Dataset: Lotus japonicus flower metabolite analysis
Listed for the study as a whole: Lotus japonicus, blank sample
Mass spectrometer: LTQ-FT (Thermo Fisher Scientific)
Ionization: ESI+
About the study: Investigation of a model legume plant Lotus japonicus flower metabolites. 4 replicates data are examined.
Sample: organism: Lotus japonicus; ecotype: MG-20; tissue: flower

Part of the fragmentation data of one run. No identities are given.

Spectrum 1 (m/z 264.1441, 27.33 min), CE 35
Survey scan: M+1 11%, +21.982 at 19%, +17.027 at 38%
strong at m/z 102.100.

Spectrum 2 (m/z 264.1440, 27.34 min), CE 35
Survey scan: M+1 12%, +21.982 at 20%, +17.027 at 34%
strong at m/z 102.077.

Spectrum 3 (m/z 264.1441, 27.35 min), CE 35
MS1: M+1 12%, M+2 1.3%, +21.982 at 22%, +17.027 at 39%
strong at m/z 102.125.

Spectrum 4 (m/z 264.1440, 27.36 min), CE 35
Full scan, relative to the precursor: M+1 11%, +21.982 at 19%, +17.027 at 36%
strong at m/z 102.133.
weak at m/z 144.966.

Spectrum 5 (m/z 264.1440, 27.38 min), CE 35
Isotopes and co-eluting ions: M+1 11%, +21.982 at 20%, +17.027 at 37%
strong at m/z 102.077.

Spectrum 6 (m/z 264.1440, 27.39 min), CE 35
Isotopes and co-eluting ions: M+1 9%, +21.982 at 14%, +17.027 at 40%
strong at m/z 247.087 246.176 245.197 166.110 163.009 145.162 127.096 116.147 109.076 97.127.

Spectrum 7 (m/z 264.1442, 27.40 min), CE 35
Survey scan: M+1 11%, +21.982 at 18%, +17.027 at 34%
strong at m/z 102.097.
weak at m/z 166.179 145.083.

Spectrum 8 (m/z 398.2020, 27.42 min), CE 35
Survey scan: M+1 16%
strong at m/z 218.993 201.083.
weak at m/z 380.875 380.069 183.054.

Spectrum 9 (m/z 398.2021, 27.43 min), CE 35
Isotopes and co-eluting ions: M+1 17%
strong at m/z 219.044 200.976.
weak at m/z 183.135.

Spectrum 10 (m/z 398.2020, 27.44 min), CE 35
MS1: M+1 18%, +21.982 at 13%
strong at m/z 219.006 201.036.
weak at m/z 380.758 380.044 183.109.

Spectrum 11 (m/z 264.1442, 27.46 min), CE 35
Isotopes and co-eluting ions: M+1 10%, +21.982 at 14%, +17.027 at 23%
strong at m/z 102.123.
weak at m/z 166.044 145.059.

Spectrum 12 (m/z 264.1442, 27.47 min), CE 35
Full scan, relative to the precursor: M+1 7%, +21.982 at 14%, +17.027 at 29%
strong at m/z 102.068.
weak at m/z 247.097 166.031.

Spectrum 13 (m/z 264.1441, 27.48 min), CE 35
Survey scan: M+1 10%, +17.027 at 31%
strong at m/z 102.114.
weak at m/z 166.167.

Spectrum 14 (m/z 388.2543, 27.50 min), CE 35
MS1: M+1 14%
strong at m/z 371.181.
weak at m/z 372.250.

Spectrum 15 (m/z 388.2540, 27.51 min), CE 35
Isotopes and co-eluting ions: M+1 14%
strong at m/z 371.187.
weak at m/z 372.256.

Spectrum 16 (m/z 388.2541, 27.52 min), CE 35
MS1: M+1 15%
strong at m/z 371.187.
weak at m/z 372.245.

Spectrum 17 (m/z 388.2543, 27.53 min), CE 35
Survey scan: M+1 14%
strong at m/z 371.200.
weak at m/z 372.180.

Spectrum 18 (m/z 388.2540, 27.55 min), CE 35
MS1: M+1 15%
strong at m/z 371.189.
weak at m/z 372.188.

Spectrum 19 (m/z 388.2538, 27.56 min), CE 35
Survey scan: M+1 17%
strong at m/z 371.165.
weak at m/z 372.170.

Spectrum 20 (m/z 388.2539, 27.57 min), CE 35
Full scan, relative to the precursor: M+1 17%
strong at m/z 371.237.
weak at m/z 372.286.

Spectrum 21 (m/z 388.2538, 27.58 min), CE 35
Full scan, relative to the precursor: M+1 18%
strong at m/z 371.194.
weak at m/z 372.289.

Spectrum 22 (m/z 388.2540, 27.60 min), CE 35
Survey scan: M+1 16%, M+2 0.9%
strong at m/z 371.165.
weak at m/z 372.164.

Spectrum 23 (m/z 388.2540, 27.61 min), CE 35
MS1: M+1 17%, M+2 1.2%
strong at m/z 371.181.
weak at m/z 372.201.

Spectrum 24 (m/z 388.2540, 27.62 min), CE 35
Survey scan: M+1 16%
strong at m/z 371.212.
weak at m/z 372.282.

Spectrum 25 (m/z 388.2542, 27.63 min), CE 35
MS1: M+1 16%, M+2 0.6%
strong at m/z 371.202.
weak at m/z 372.190.

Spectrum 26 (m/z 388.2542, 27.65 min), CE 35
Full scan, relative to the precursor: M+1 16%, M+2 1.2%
strong at m/z 371.234.
weak at m/z 372.190.

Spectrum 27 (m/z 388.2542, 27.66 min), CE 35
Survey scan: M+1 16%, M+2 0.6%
strong at m/z 371.182.
weak at m/z 372.188.

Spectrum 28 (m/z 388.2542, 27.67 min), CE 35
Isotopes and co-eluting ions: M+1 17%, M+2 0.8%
strong at m/z 371.213.
weak at m/z 372.275.

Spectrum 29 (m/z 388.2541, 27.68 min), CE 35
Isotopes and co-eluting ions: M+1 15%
strong at m/z 371.206.
weak at m/z 372.273 227.186.

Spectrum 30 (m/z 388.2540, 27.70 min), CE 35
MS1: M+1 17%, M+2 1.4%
strong at m/z 371.227.
weak at m/z 372.261.
